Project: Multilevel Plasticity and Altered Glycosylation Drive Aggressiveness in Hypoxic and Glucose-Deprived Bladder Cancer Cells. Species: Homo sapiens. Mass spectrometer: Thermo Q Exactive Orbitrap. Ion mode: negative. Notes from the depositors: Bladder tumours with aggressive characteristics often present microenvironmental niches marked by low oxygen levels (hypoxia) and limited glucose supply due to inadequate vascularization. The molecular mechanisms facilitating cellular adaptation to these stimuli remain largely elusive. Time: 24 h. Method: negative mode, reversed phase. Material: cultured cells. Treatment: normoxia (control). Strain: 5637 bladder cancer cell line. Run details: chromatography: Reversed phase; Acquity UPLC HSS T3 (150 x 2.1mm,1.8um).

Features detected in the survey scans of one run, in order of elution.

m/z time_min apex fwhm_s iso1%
356.925 6.44 5.9e4 13 -
217.099 6.44 5.5e4 7 -
114.988 6.46 2.4e5 373 -
431.186 6.46 1.4e5 5 -
226.971 6.46 1.3e5 287 -
442.319 6.46 9.9e4 8 -
165.040 6.46 7.3e4 60 -
353.896 6.46 6.7e4 9 -
353.871 6.46 5.8e4 17 -
211.134 6.48 3.9e5 8 -
201.150 6.48 1.9e5 8 -
154.898 6.48 1.6e5 215 -
257.998 6.48 1.3e5 8 -
172.142 6.48 8.2e4 59 -
338.895 6.48 7.7e4 36 -
324.880 6.48 7.0e4 14 -
155.026 6.50 1.7e5 513 -
235.171 6.50 1.6e5 9 -
229.181 6.50 7.9e4 7 -
195.139 6.53 5.1e5 7 -
214.890 6.53 7.9e4 17 -
315.835 6.53 6.0e4 5 -
189.871 6.53 5.6e4 20 -
144.923 6.53 5.6e4 18 -
362.875 6.53 5.5e4 5 -
176.952 6.55 1.3e5 368 -
447.136 6.55 9.1e4 5 -
316.870 6.55 7.0e4 43 -
356.977 6.55 6.4e4 33 -
227.166 6.57 1.3e5 21 -
75.008 6.57 5.4e4 5 -
449.175 6.59 2.3e5 5 -
529.291 6.59 1.4e5 5 -
434.031 6.59 1.3e5 7 -
502.273 6.59 8.6e4 5 -
159.982 6.59 7.8e4 181 -
180.862 6.59 7.8e4 18 -
302.058 6.61 4.9e5 7 -
433.013 6.61 4.7e5 9 -
271.105 6.61 4.5e5 7 -
304.072 6.61 4.2e5 7 -
337.035 6.61 4.1e5 7 -
320.045 6.61 4.0e5 7 -
417.041 6.61 3.5e5 8 -
293.026 6.61 3.1e5 7 -
282.997 6.61 2.9e5 7 -
353.037 6.61 2.7e5 7 -
277.053 6.61 2.7e5 7 -
355.070 6.61 2.3e5 7 -
399.208 6.61 2.2e5 5 -
312.013 6.61 2.1e5 7 -
450.003 6.61 1.6e5 8 -
284.994 6.61 1.5e5 7 -
371.042 6.61 1.5e5 7 -
225.111 6.61 1.4e5 5 -
401.063 6.61 1.3e5 5 -
301.059 6.61 1.3e5 5 -
422.984 6.61 1.2e5 8 -
432.016 6.61 1.2e5 7 -
420.990 6.61 1.2e5 7 -
447.989 6.61 7.6e4 5 -
271.192 6.64 1.7e5 7 -
482.996 6.64 1.4e5 7 -
498.968 6.64 1.2e5 7 -
113.023 6.64 6.3e4 53 -
150.920 6.66 5.6e4 18 -
293.177 6.68 3.2e5 8 -
295.156 6.70 1.5e5 5 -
303.234 6.70 1.2e5 8 -
279.234 6.70 9.1e4 7 -
257.079 6.70 8.3e4 5 -
142.868 6.70 8.2e4 131 -
233.809 6.70 5.8e4 22 -
171.888 6.70 5.7e4 9 -
172.039 6.70 5.0e4 13 -
215.165 6.72 1.6e5 9 -
208.872 6.72 7.3e4 131 -
171.066 6.72 6.3e4 231 -
310.903 6.72 6.2e4 29 -
169.887 6.72 6.1e4 36 -
498.265 6.75 1.0e5 5 -
467.836 6.75 8.7e4 40 -
311.859 6.75 6.0e4 21 -
101.060 6.75 5.1e4 8 -
249.150 6.77 2.4e5 7 -
286.977 6.77 2.1e5 11 -
273.093 6.77 2.0e5 7 -
305.079 6.77 1.9e5 7 -
213.150 6.77 1.6e5 11 -
394.975 6.77 1.1e5 5 -
338.895 6.77 8.8e4 13 -
222.900 6.77 8.8e4 216 -
214.891 6.77 8.7e4 24 -
103.039 6.77 6.5e4 46 -
195.874 6.77 6.2e4 79 -
324.880 6.77 5.8e4 18 -
276.898 6.77 5.7e4 26 -
146.024 6.77 5.4e4 25 -
353.871 6.77 5.2e4 8 -
318.908 6.77 5.2e4 11 -
191.862 6.79 6.5e4 66 -
196.926 6.79 5.7e4 7 -
502.860 6.79 4.6e4 9 -
174.948 6.81 1.2e5 58 -
174.968 6.81 1.1e5 59 -
330.808 6.81 8.6e4 37 -
449.849 6.81 8.4e4 86 -
456.790 6.81 6.8e4 34 -
360.971 6.81 5.5e4 18 -
353.896 6.81 5.5e4 13 -
176.962 6.83 2.3e5 37 -
329.846 6.83 6.8e4 20 -
362.875 6.83 6.8e4 8 -
221.082 6.83 5.9e4 11 -
253.145 6.83 5.6e4 12 -
483.808 6.83 5.6e4 17 -
141.923 6.83 5.4e4 13 -
443.278 6.86 1.7e5 5 -
438.858 6.86 8.0e4 40 -
300.831 6.86 6.7e4 25 -
518.833 6.86 6.0e4 22 -
100.952 6.86 4.7e4 16 -
351.186 6.88 1.1e5 21 -
192.950 6.88 1.0e5 186 -
405.865 6.88 7.9e4 38 -
187.849 6.88 5.8e4 20 -
344.958 6.88 5.3e4 32 -
212.865 6.90 4.0e5 143 -
450.264 6.90 2.4e5 15 -
322.918 6.90 8.9e4 91 -
418.896 6.90 8.7e4 99 -
288.937 6.92 6.2e5 179 -
321.905 6.92 4.7e5 118 -
192.959 6.92 3.9e5 375 -
174.964 6.92 1.2e5 45 -
101.060 6.92 8.1e4 11 -
408.253 6.92 7.1e4 5 -
375.817 6.94 6.6e4 36 -
217.098 6.96 2.5e5 8 -
176.961 6.96 2.2e5 16 -
227.083 6.96 1.4e5 9 -
225.150 6.96 1.2e5 30 -
180.862 6.96 6.3e4 41 -
130.965 6.96 6.2e4 21 -
249.150 6.96 5.3e4 7 -
219.176 6.99 1.6e5 455 -
444.335 6.99 1.1e5 5 -
214.872 6.99 7.3e4 55 -
160.982 6.99 6.1e4 13 -
267.092 7.01 7.9e4 7 -
389.893 7.01 7.9e4 119 -
112.987 7.01 7.4e4 20 -
277.916 7.01 5.6e4 12 -
305.911 7.01 5.4e4 18 -
459.204 7.03 4.9e5 8 35
310.903 7.03 5.5e4 30 -
362.875 7.03 4.7e4 11 -
195.855 7.05 4.4e5 340 -
208.961 7.05 2.1e5 312 -
208.954 7.05 5.5e4 11 -
161.948 7.05 5.2e4 25 -
208.098 7.07 5.5e5 15 14
183.914 7.07 1.9e5 431 -
257.213 7.07 9.1e4 37 -
378.846 7.07 7.0e4 32 -
193.950 7.07 5.2e4 9 -
247.873 7.10 2.4e5 194 -
259.934 7.10 2.2e5 200 -
555.307 7.10 1.2e5 13 -
528.288 7.10 9.4e4 15 -
454.822 7.10 9.0e4 40 -
310.932 7.10 7.8e4 125 -
356.925 7.10 7.3e4 24 -
214.891 7.10 6.7e4 25 -
187.929 7.10 6.0e4 36 -
502.860 7.10 5.1e4 12 -
214.876 7.12 1.7e5 30 -
177.966 7.12 9.1e4 222 -
376.814 7.12 8.1e4 36 -
308.886 7.12 5.2e4 12 -
338.896 7.14 1.1e5 109 -
156.895 7.14 1.1e5 192 -
308.908 7.14 7.0e4 40 -
272.960 7.14 6.5e4 109 -
181.917 7.16 4.8e5 208 -
524.280 7.16 2.5e5 8 -
259.817 7.16 6.3e4 13 -
219.051 7.16 4.9e4 11 -
500.280 7.19 4.4e5 7 -
564.332 7.19 1.5e5 8 -
278.908 7.19 9.7e4 172 -
169.087 7.19 6.4e4 198 -
229.145 7.19 5.7e4 5 -
281.249 7.21 5.5e5 8 21
470.350 7.21 4.2e5 7 31
243.197 7.21 2.6e5 8 -
526.317 7.21 1.4e5 8 -
187.847 7.21 1.2e5 42 -
327.255 7.21 9.9e4 9 -
149.887 7.21 9.5e4 174 -
